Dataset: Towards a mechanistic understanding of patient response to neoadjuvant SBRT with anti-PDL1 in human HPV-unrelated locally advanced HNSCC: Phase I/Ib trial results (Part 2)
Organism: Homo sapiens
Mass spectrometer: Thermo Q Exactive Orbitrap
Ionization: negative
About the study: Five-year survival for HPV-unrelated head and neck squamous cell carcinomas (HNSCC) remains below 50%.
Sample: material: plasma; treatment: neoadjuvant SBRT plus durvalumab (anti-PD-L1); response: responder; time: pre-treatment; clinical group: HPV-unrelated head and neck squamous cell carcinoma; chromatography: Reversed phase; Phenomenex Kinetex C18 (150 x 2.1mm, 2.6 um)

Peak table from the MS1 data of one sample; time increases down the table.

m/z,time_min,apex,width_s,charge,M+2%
248.913,0.79,5.0e4,3,-,-
356.862,0.79,4.4e4,3,-,-
276.908,0.79,4.3e4,4,-,-
356.920,0.79,4.1e4,3,-,-
340.946,0.79,4.0e4,3,-,-
410.891,0.79,4.0e4,3,-,-
210.918,0.79,3.6e4,3,-,-
392.902,0.79,3.3e4,3,-,-
292.882,0.79,3.3e4,4,-,-
408.876,0.79,3.3e4,3,-,-
380.881,0.79,3.2e4,2,-,-
358.878,0.79,3.1e4,3,-,-
394.917,0.79,3.0e4,2,-,-
386.873,0.79,2.9e4,4,-,-
424.850,0.79,2.9e4,2,-,-
476.863,0.79,2.6e4,2,-,-
426.865,0.79,2.6e4,2,-,-
364.906,0.79,2.5e4,3,-,-
158.969,0.79,2.5e4,5,-,-
142.948,0.79,2.4e4,7,-,-
372.894,0.79,2.3e4,3,-,-
236.922,0.79,2.1e4,2,-,-
304.907,0.79,2.1e4,3,-,-
332.875,0.79,2.1e4,2,-,-
290.924,0.79,2.1e4,3,-,-
492.837,0.79,1.9e4,2,-,-
422.892,0.79,1.9e4,2,-,-
440.881,0.79,1.8e4,2,-,-
448.868,0.79,1.8e4,2,-,-
146.982,0.79,1.7e4,3,-,-
294.879,0.79,1.7e4,3,-,-
460.889,0.79,1.5e4,3,-,-
396.855,0.79,1.5e4,2,-,-
250.911,0.79,1.5e4,3,-,-
120.926,0.79,1.5e4,2,-,-
240.869,0.79,1.4e4,5,-,-
314.885,0.79,1.3e4,3,-,-
280.861,0.79,1.3e4,3,-,-
432.894,0.79,1.3e4,2,-,-
340.888,0.80,7.8e4,3,-,-
224.895,0.80,6.2e4,4,-,-
264.888,0.80,3.4e4,4,-,-
186.938,0.80,3.0e4,7,-,-
354.904,0.80,2.9e4,3,-,-
330.859,0.80,2.2e4,3,-,-
226.931,0.80,1.5e4,6,-,-
88.976,0.80,1.5e4,4,-,-
306.898,0.80,1.3e4,4,-,-
256.927,0.81,1.0e5,4,-,-
92.927,0.81,7.4e4,9,-,-
144.974,0.81,6.0e4,4,-,-
115.000,0.81,2.2e4,6,-,-
362.891,0.81,1.9e4,4,-,-
129.016,0.81,1.7e4,15,-,-
462.826,0.81,1.2e4,2,-,-
216.863,0.81,1.1e4,8,-,-
171.946,0.81,1.1e4,9,-,-
370.833,0.81,8.5e3,3,-,-
244.906,0.82,1.8e5,5,-,-
100.984,0.82,1.8e5,10,-,-
228.931,0.82,1.7e5,5,-,-
204.970,0.82,1.3e5,5,-,-
272.901,0.82,1.3e5,4,-,-
180.925,0.82,1.2e5,6,-,-
310.878,0.82,8.7e4,4,-,-
196.899,0.82,8.4e4,8,-,-
220.944,0.82,8.1e4,5,-,-
260.880,0.82,6.7e4,6,-,-
74.960,0.82,6.6e4,14,-,-
118.950,0.82,6.3e4,6,-,-
312.893,0.82,6.2e4,3,-,-
166.935,0.82,5.9e4,8,-,-
262.872,0.82,5.8e4,5,-,-
350.870,0.82,5.4e4,4,-,-
288.875,0.82,5.3e4,5,-,-
296.919,0.82,5.3e4,4,-,-
326.852,0.82,5.1e4,5,-,-
222.902,0.82,4.9e4,6,-,-
150.961,0.82,4.9e4,6,-,-
286.916,0.82,4.8e4,5,-,-
94.924,0.82,4.8e4,11,-,-
268.925,0.82,4.5e4,4,-,-
294.904,0.82,4.5e4,4,-,-
302.864,0.82,4.5e4,5,-,-
334.896,0.82,4.1e4,4,-,-
416.842,0.82,4.1e4,3,-,-
270.942,0.82,4.0e4,5,-,-
160.948,0.82,4.0e4,5,-,-
182.922,0.82,3.8e4,7,-,-
220.918,0.82,3.8e4,5,-,-
168.972,0.82,3.7e4,6,-,-
182.988,0.82,3.4e4,9,-,-
278.846,0.82,3.3e4,5,-,-
378.865,0.82,3.3e4,3,-,-
366.844,0.82,3.3e4,4,-,-
222.936,0.82,3.1e4,6,-,-
286.890,0.82,3.0e4,4,-,-
326.909,0.82,2.8e4,4,-,-
328.867,0.82,2.7e4,3,-,-
432.816,0.82,2.7e4,3,-,-
338.930,0.82,2.4e4,4,-,-
134.924,0.82,2.4e4,5,-,-
198.892,0.82,2.4e4,7,-,-
368.836,0.82,2.4e4,4,-,-
264.869,0.82,2.3e4,5,-,-
302.890,0.82,2.2e4,5,-,-
226.892,0.82,2.2e4,4,-,-
310.935,0.82,2.1e4,4,-,-
262.929,0.82,2.1e4,4,-,-
238.910,0.82,2.0e4,8,-,-
176.983,0.82,2.0e4,16,-,-
318.838,0.82,2.0e4,5,-,-
278.903,0.82,1.8e4,5,-,-
400.867,0.82,1.7e4,4,-,-
238.884,0.82,1.7e4,4,-,-
394.839,0.82,1.7e4,3,-,-
284.898,0.82,1.7e4,5,-,-
216.928,0.82,1.6e4,8,-,-
176.975,0.82,1.6e4,3,-,-
138.998,0.82,1.6e4,5,-,-
329.039,0.82,1.6e4,6,-,-
156.964,0.82,1.5e4,10,-,-
120.948,0.82,1.5e4,3,-,-
418.858,0.82,1.5e4,2,-,-
342.883,0.82,1.5e4,4,-,-
384.810,0.82,1.5e4,5,-,-
236.892,0.82,1.4e4,4,-,-
222.915,0.82,1.4e4,3,-,-
202.952,0.82,1.4e4,3,-,-
352.862,0.82,1.3e4,3,-,-
330.034,0.82,1.3e4,7,-,-
242.905,0.82,1.3e4,4,-,-
246.904,0.82,1.3e4,4,-,-
167.042,0.82,1.3e4,8,-,-
240.882,0.82,1.2e4,3,-,-
146.045,0.82,1.2e4,24,-,-
222.885,0.82,1.2e4,9,-,-
448.790,0.82,1.2e4,3,-,-
200.923,0.82,1.2e4,9,-,-
123.979,0.82,1.1e4,5,-,-
156.924,0.82,1.1e4,13,-,-
391.005,0.82,1.1e4,2,-,-
344.874,0.82,1.1e4,3,-,-
276.854,0.82,1.1e4,5,-,-
304.870,0.82,1.1e4,4,-,-
288.888,0.82,1.0e4,2,-,-
408.829,0.82,1.0e4,2,-,-
250.918,0.82,1.0e4,4,-,-
176.909,0.82,9.2e3,9,-,-
304.849,0.82,8.9e3,3,-,-
178.933,0.83,1.7e5,7,-,-
188.938,0.83,1.3e5,5,-,-
220.887,0.83,8.6e4,8,-,-
246.898,0.83,3.7e4,5,-,-
198.897,0.83,2.8e4,7,-,-
224.915,0.83,1.9e4,6,-,-
280.843,0.83,1.4e4,6,-,-
254.858,0.83,1.3e4,5,-,-
200.889,0.83,1.2e4,7,-,-
304.861,0.83,1.2e4,3,-,-
236.861,0.83,1.2e4,9,-,-
280.882,0.83,1.1e4,4,-,-
184.949,0.83,1.1e4,15,-,-
240.947,0.83,1.1e4,4,-,-
204.913,0.83,1.6e5,7,-,-
122.966,0.83,7.8e4,7,-,-
166.956,0.83,4.3e4,8,-,-
180.951,0.83,3.8e4,9,-,-
164.977,0.83,3.1e4,5,-,-
200.954,0.83,2.0e4,11,-,-
212.873,0.83,1.6e4,8,-,-
100.963,0.84,9.8e4,13,-,-
116.958,0.84,9.3e4,11,-,-
182.930,0.84,4.6e4,9,-,-
158.943,0.84,2.8e4,9,-,-
76.957,0.84,2.6e4,13,-,-
288.896,0.84,1.9e4,4,-,-
143.914,0.84,1.7e4,9,-,-
240.889,0.85,2.3e4,7,-,-
326.088,0.85,1.9e4,4,-,-
136.961,0.85,1.7e4,9,-,-
366.985,0.85,1.5e4,10,-,-
214.866,0.85,1.4e4,8,-,-
236.918,0.85,1.3e4,3,-,-
409.975,0.85,1.2e4,9,-,-
197.053,0.85,1.1e4,9,-,-
174.917,0.85,1.1e4,8,-,-
202.912,0.85,1.0e4,8,-,-
198.962,0.85,9.6e3,7,-,-
148.043,0.86,5.1e4,2,-,-
172.993,0.86,3.6e4,4,-,-
345.000,0.86,2.9e4,25,-,-
349.005,0.86,1.4e4,18,-,-
192.022,0.86,1.4e4,28,-,-
194.876,0.86,8.5e3,12,-,-
384.959,0.86,7.6e3,3,-,-
253.809,0.87,1.1e5,55,-,-
138.940,0.87,3.8e4,9,-,-
154.927,0.87,3.2e4,16,-,-
132.922,0.87,2.0e4,6,-,-
